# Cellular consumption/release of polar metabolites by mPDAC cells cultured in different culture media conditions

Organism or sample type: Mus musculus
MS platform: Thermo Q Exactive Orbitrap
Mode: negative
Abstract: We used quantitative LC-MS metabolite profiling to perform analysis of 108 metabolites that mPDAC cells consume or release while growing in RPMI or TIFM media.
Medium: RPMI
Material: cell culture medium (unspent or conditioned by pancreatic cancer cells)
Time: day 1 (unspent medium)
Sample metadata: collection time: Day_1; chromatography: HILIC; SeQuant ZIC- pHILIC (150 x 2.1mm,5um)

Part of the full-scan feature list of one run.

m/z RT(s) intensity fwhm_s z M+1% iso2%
115.004 480 2.9e4 6 - - -
338.189 480 2.9e4 5 - - -
87.046 480 2.4e4 33 - - -
118.070 481 7.0e4 14 - - -
159.550 481 5.1e4 6 - - -
433.198 481 3.7e4 7 - - -
180.099 481 3.0e4 5 - - -
152.003 481 2.8e4 7 - - -
339.031 482 7.8e4 12 - - -
340.028 482 5.1e4 9 - - -
157.052 482 4.9e4 11 - - -
78.919 482 4.8e4 18 - - -
294.024 482 2.6e4 7 - - -
164.075 484 2.2e5 11 - - -
276.160 484 1.5e5 11 - - -
120.067 484 7.9e4 14 - - -
304.018 484 3.7e4 8 - - -
130.052 484 3.7e4 14 - - -
523.374 484 3.5e4 8 - - -
143.036 484 2.5e4 9 - - -
281.040 484 2.1e4 5 - - -
218.054 485 2.0e5 24 - - -
285.123 485 1.4e5 19 - - -
114.935 485 5.7e4 5 - - -
115.004 485 5.6e4 6 - - -
159.560 485 4.5e4 6 - - -
360.116 485 4.2e4 5 - - -
284.026 485 4.2e4 6 - - -
188.471 485 3.1e4 8 - - -
184.063 486 9.5e4 40 - - -
238.129 486 6.8e4 20 - - -
290.140 486 6.3e4 21 - - -
463.935 486 5.3e4 5 - - -
360.014 486 4.7e4 8 - - -
137.993 486 4.4e4 18 - - -
244.966 486 3.8e4 6 - - -
124.002 486 3.8e4 7 - - -
240.062 487 1.7e5 18 - - -
156.064 487 1.4e5 18 - - -
312.995 487 1.3e5 43 - - -
424.130 487 1.2e5 9 - - -
156.053 487 1.1e5 14 - - -
257.005 487 7.0e4 19 - - -
221.007 487 6.3e4 14 - - -
354.035 487 5.4e4 9 - - -
265.150 487 5.2e4 7 - - -
318.149 487 5.0e4 13 - - -
201.078 487 4.6e4 8 - - -
89.206 487 4.1e4 15 - - -
140.834 487 4.0e4 7 - - -
117.436 487 3.9e4 16 - - -
113.226 487 3.7e4 20 - - -
85.202 487 3.4e4 14 - - -
198.036 488 1.4e5 25 - - -
283.266 488 1.2e5 96 - - -
191.053 488 1.1e5 11 - - -
117.930 488 1.0e5 11 - - -
91.949 488 9.5e4 11 - - -
312.163 488 9.2e4 12 - - -
262.051 488 8.9e4 8 - - -
154.072 488 8.5e4 14 - - -
216.296 488 7.2e4 15 - - -
205.874 488 6.5e4 14 - - -
166.973 488 5.9e4 6 - - -
184.704 488 5.7e4 15 - - -
92.470 488 5.6e4 16 - - -
115.986 488 5.5e4 15 - - -
227.131 488 5.4e4 12 - - -
197.527 488 5.3e4 16 - - -
411.497 488 5.2e4 11 - - -
261.043 488 5.1e4 9 - - -
74.222 488 5.1e4 12 - - -
77.015 488 5.0e4 33 - - -
119.313 488 4.8e4 13 - - -
80.040 488 4.7e4 14 - - -
137.941 488 4.7e4 8 - - -
98.820 488 4.6e4 7 - - -
82.636 488 4.5e4 13 - - -
75.478 488 4.4e4 12 - - -
74.239 488 4.3e4 7 - - -
271.321 488 4.1e4 16 - - -
138.040 488 3.9e4 11 - - -
80.141 488 3.7e4 19 - - -
74.202 488 3.6e4 6 - - -
85.196 488 3.6e4 13 - - -
94.328 488 3.6e4 9 - - -
80.289 489 2.1e5 14 - - -
359.137 489 1.5e5 15 - - -
638.206 489 1.3e5 7 - - -
865.166 489 1.1e5 12 - - -
423.936 489 1.0e5 16 - - -
484.230 489 9.8e4 8 - - -
662.398 489 8.7e4 18 - - -
335.149 489 8.4e4 12 - - -
159.611 489 8.1e4 13 - - -
250.851 489 8.0e4 15 - - -
241.096 489 7.0e4 15 - - -
224.313 489 6.5e4 8 - - -
242.105 489 6.4e4 38 - - -
88.799 489 6.4e4 14 - - -
287.175 489 6.3e4 13 - - -
259.050 489 6.1e4 18 - - -
128.692 489 6.1e4 16 - - -
344.129 489 6.0e4 16 - - -
245.159 489 5.8e4 18 - - -
149.317 489 5.5e4 18 - - -
162.539 489 5.2e4 14 - - -
115.602 489 5.0e4 8 - - -
138.044 489 5.0e4 11 - - -
345.181 489 4.8e4 9 - - -
237.872 489 4.8e4 12 - - -
109.795 489 4.7e4 7 - - -
85.204 489 4.7e4 6 - - -
74.230 489 4.7e4 18 - - -
74.220 489 4.6e4 18 - - -
85.210 489 4.2e4 15 - - -
119.946 489 4.1e4 18 - - -
74.244 489 4.0e4 8 - - -
85.207 489 3.8e4 13 - - -
141.648 489 3.7e4 8 - - -
98.797 489 3.5e4 9 - - -
118.042 491 2.1e5 13 - - -
136.053 491 1.8e5 15 - - -
154.063 491 1.6e5 11 - - -
132.031 491 1.4e5 16 - - -
343.134 491 1.2e5 11 - - -
477.241 491 1.1e5 12 - - -
335.080 491 9.3e4 6 - - -
159.494 491 8.3e4 16 - - -
662.410 491 8.1e4 9 - - -
282.002 491 6.8e4 19 - - -
206.247 491 6.6e4 13 - - -
188.485 491 6.4e4 7 - - -
144.137 491 6.1e4 8 - - -
211.733 491 6.1e4 14 - - -
188.418 491 5.6e4 18 - - -
98.829 491 5.5e4 12 - - -
146.692 491 5.2e4 14 - - -
102.876 491 5.2e4 14 - - -
463.111 491 5.2e4 19 - - -
115.990 491 5.1e4 14 - - -
85.211 491 5.1e4 15 - - -
97.521 491 4.9e4 13 - - -
74.844 491 4.7e4 14 - - -
107.594 491 4.7e4 18 - - -
85.250 491 4.7e4 18 - - -
155.718 491 4.5e4 14 - - -
74.226 491 4.5e4 16 - - -
133.802 491 4.4e4 12 - - -
138.048 491 4.2e4 11 - - -
99.418 491 4.2e4 19 - - -
74.206 491 3.9e4 11 - - -
81.552 491 3.9e4 15 - - -
71.795 491 3.7e4 11 - - -
176.458 491 3.6e4 20 - - -
88.798 491 3.4e4 9 - - -
143.302 491 3.4e4 13 - - -
72.391 491 3.4e4 15 - - -
88.795 491 2.7e4 9 - - -
394.213 492 2.2e5 21 - - -
74.024 492 2.1e5 15 - - -
157.085 492 1.8e5 14 - - -
188.094 492 1.7e5 32 - - -
156.067 492 1.4e5 15 - - -
417.141 492 1.2e5 18 - - -
123.049 492 1.2e5 12 - - -
156.055 492 1.1e5 15 - - -
183.969 492 1.0e5 90 - - -
381.119 492 1.0e5 15 - - -
222.052 492 9.9e4 16 - - -
293.178 492 9.4e4 32 - - -
464.001 492 9.3e4 9 - - -
189.078 492 8.5e4 34 - - -
469.736 492 7.5e4 16 - - -
294.403 492 6.9e4 15 - - -
319.143 492 6.7e4 16 - - -
138.061 492 6.4e4 9 - - -
116.001 492 6.3e4 11 - - -
502.107 492 6.2e4 21 - - -
586.767 492 6.2e4 15 - - -
384.525 492 6.1e4 15 - - -
301.906 492 5.9e4 14 - - -
74.023 492 5.9e4 16 - - -
85.216 492 5.4e4 14 - - -
109.795 492 5.0e4 7 - - -
312.354 492 4.9e4 20 - - -
232.614 492 4.8e4 19 - - -
86.409 492 4.7e4 13 - - -
104.414 492 4.7e4 16 - - -
98.806 492 4.7e4 13 - - -
81.197 492 4.5e4 15 - - -
90.032 492 4.5e4 8 - - -
130.846 492 4.4e4 18 - - -
98.827 492 4.4e4 11 - - -
164.037 492 4.1e4 12 - - -
152.011 492 4.0e4 12 - - -
123.869 492 3.9e4 13 - - -
78.090 492 3.6e4 12 - - -
74.257 492 3.1e4 12 - - -
159.554 493 1.7e5 12 - - -
156.094 493 1.4e5 16 - - -
282.036 493 1.2e5 26 - - -
398.133 493 8.9e4 20 - - -
865.185 493 8.3e4 8 - - -
206.269 493 7.9e4 6 - - -
753.673 493 7.8e4 18 - - -
89.043 493 7.8e4 11 - - -
261.086 493 7.7e4 19 - - -
159.614 493 7.7e4 8 - - -
218.072 493 7.1e4 15 - - -
116.003 493 7.1e4 7 - - -
340.685 493 6.6e4 5 - - -
165.602 493 6.3e4 16 - - -
167.002 493 5.6e4 7 - - -
264.923 493 5.3e4 13 - - -
115.968 493 5.2e4 15 - - -
98.845 493 5.0e4 11 - - -
158.589 493 4.9e4 16 - - -
94.773 493 4.7e4 15 - - -
96.133 493 4.0e4 8 - - -
383.126 494 7.7e4 9 - - -
294.398 494 7.1e4 18 - - -
350.359 494 6.9e4 15 - - -
138.971 494 5.9e4 32 - - -
108.137 494 5.5e4 14 - - -
152.924 494 5.2e4 16 - - -
168.752 494 5.1e4 18 - - -
136.086 494 5.1e4 16 - - -
192.244 494 4.9e4 18 - - -
115.003 494 4.4e4 6 - - -
85.213 494 4.3e4 13 - - -
127.949 494 4.2e4 7 - - -
87.592 494 3.9e4 15 - - -
261.053 495 1.6e5 15 - - -
202.050 495 1.3e5 18 - - -
105.020 495 1.1e5 9 - - -
638.200 495 9.8e4 6 - - -
269.096 495 8.5e4 11 - - -
321.093 495 7.3e4 8 - - -
76.040 495 5.1e4 14 - - -
85.227 495 4.9e4 19 - - -
79.105 495 4.5e4 14 - - -
105.003 495 4.1e4 11 - - -
667.729 495 3.4e4 7 - - -
128.998 495 2.8e4 9 - - -
255.235 496 1.9e5 93 - - -
273.103 496 1.2e5 11 - - -
242.043 496 8.3e4 21 - - -
140.073 496 8.1e4 53 - - -
321.206 496 7.9e4 15 - - -
343.125 496 6.8e4 8 - - -
114.935 496 5.9e4 8 - - -
108.030 496 5.5e4 7 - - -
215.094 496 4.7e4 36 - - -
156.028 496 4.5e4 5 - - -
94.328 496 3.1e4 7 - - -
335.063 498 6.7e4 7 - - -
179.036 498 6.6e4 19 - - -
311.171 498 6.1e4 30 - - -
323.050 498 5.8e4 19 - - -
225.073 498 5.6e4 11 - - -
91.041 498 5.2e4 10 - - -
133.015 498 3.6e4 7 - - -
503.104 499 1.2e5 22 - - -
169.100 499 9.8e4 90 - - -
301.127 499 8.4e4 31 - - -
77.015 499 5.2e4 8 - - -
350.364 499 4.4e4 9 - - -
159.557 499 3.5e4 7 - - -
360.014 499 3.5e4 11 - - -
187.063 499 3.5e4 8 - - -
308.015 499 3.3e4 11 - - -
284.270 499 3.0e4 8 - - -
345.181 499 2.9e4 10 - - -
495.118 500 5.8e4 25 - - -
384.166 500 5.1e4 6 - - -
304.018 500 4.8e4 11 - - -
284.026 500 4.2e4 7 - - -
359.979 500 3.8e4 11 - - -
115.004 500 3.7e4 8 - - -
167.058 500 3.5e4 5 - - -
80.966 500 3.5e4 40 - - -
133.993 500 3.2e4 33 - - -
156.088 501 7.8e4 7 - - -
196.905 501 5.9e4 36 - - -
115.041 501 3.8e4 42 - - -
258.003 501 3.6e4 8 - - -
118.928 501 2.8e4 5 - - -
185.966 501 2.6e4 20 - - -
134.029 501 2.6e4 39 - - -
339.202 501 2.3e4 18 - - -
388.001 501 2.3e4 6 - - -
200.025 501 2.2e4 8 - - -
381.995 501 2.1e4 10 - - -
416.009 502 2.0e5 16 1 15 12
276.013 502 1.4e5 14 - - -
294.024 502 5.6e4 14 - - -
493.987 502 4.2e4 16 - - -
172.951 502 3.1e4 6 - - -
170.084 502 2.5e4 11 - - -
129.040 502 2.4e4 7 - - -
135.046 504 7.9e4 32 - - -
511.998 504 5.6e4 11 - - -
415.013 504 5.3e4 12 - - -
143.072 504 2.5e4 11 - - -
193.073 504 2.5e4 14 - - -
432.012 504 2.1e4 13 - - -
172.994 505 3.0e4 19 - - -
196.911 505 1.9e4 30 - - -
302.674 506 2.6e4 8 - - -
135.946 507 1.0e5 32 - - -
96.010 507 1.0e5 90 - - -
115.005 507 4.3e4 8 - - -
123.990 507 2.9e4 24 - - -
160.951 507 2.3e4 31 - - -
297.155 507 2.2e4 34 - - -
195.907 508 2.1e5 37 - - -
192.913 508 7.7e4 37 - - -
302.003 508 5.0e4 25 - - -
215.058 508 3.2e4 24 - - -
146.047 508 2.2e4 27 - - -
211.051 510 7.7e4 13 - - -
273.885 510 5.3e4 35 - - -
137.941 510 4.4e4 16 - - -
175.956 510 2.4e4 29 - - -
349.727 510 2.2e4 10 - - -
102.857 510 2.1e4 14 - - -
194.941 511 4.9e4 14 - - -
195.031 511 3.8e4 16 - - -
362.061 511 3.2e4 13 - - -
87.978 511 2.0e4 8 - - -
411.093 512 9.5e4 29 1 21 -
228.934 512 7.5e4 33 - - -
122.968 512 6.7e4 34 - - -
414.879 512 4.0e4 17 - - -
104.004 512 2.5e4 18 - - -
94.968 512 2.2e4 13 - - -
307.996 512 2.2e4 23 - - -
167.059 512 2.1e4 23 - - -
361.010 513 7.5e4 13 - - -
137.987 513 4.8e4 18 - - -
274.882 513 3.3e4 35 - - -
94.994 513 2.9e4 18 - - -
179.058 514 1.3e5 18 - - -
350.863 514 5.9e4 28 1 34 -
344.130 514 4.9e4 14 - - -
159.067 514 3.8e4 24 - - -
203.094 514 3.7e4 13 - - -
94.986 514 3.1e4 8 - - -
186.108 514 2.4e4 8 - - -
523.376 514 2.4e4 6 - - -
184.090 516 6.3e4 11 - - -
113.025 516 4.6e4 16 - - -
120.058 516 4.3e4 11 - - -
136.045 516 4.0e4 12 - - -
115.004 516 3.1e4 6 - - -
199.002 516 3.0e4 39 - - -
314.933 516 2.2e4 28 - - -
191.036 516 2.0e4 10 - - -
364.038 516 2.0e4 10 - - -
85.005 516 1.8e4 22 - - -
259.923 516 1.8e4 25 - - -
317.003 516 1.8e4 14 - - -
89.025 517 8.0e4 22 - - -
286.061 517 4.5e4 11 - - -
143.036 517 4.4e4 28 - - -
114.020 517 2.0e4 17 - - -
356.053 518 5.9e4 10 - - -
242.053 518 5.5e4 12 - - -
313.010 518 5.3e4 12 - - -
137.987 518 4.3e4 6 - - -
334.994 518 3.8e4 12 - - -
283.032 518 3.2e4 14 - - -
339.007 518 2.9e4 13 - - -
638.196 518 2.7e4 11 - - -
438.988 518 2.1e4 14 - - -
71.014 518 2.1e4 16 - - -
316.983 518 1.9e4 12 - - -
292.202 518 1.9e4 16 - - -
182.077 519 6.4e4 6 - - -
94.971 519 4.1e4 13 - - -
349.122 519 3.2e4 11 - - -
326.143 519 2.7e4 11 - - -
242.963 519 2.5e4 31 - - -
371.871 519 2.2e4 18 - - -
434.030 519 2.1e4 16 - - -
138.040 519 1.9e4 8 - - -
190.074 519 1.9e4 6 - - -
423.933 519 1.8e4 10 - - -
447.177 519 1.8e4 6 - - -
308.997 521 1.2e5 11 - - -
174.963 521 9.4e4 30 - - -
298.916 521 7.2e4 31 - - -
421.001 521 4.9e4 11 - - -
320.898 521 3.9e4 30 - - -
106.070 521 3.8e4 13 - - -
159.042 521 3.8e4 13 - - -
206.951 521 3.6e4 15 - - -
386.975 521 2.8e4 7 - - -
335.055 521 2.1e4 7 - - -
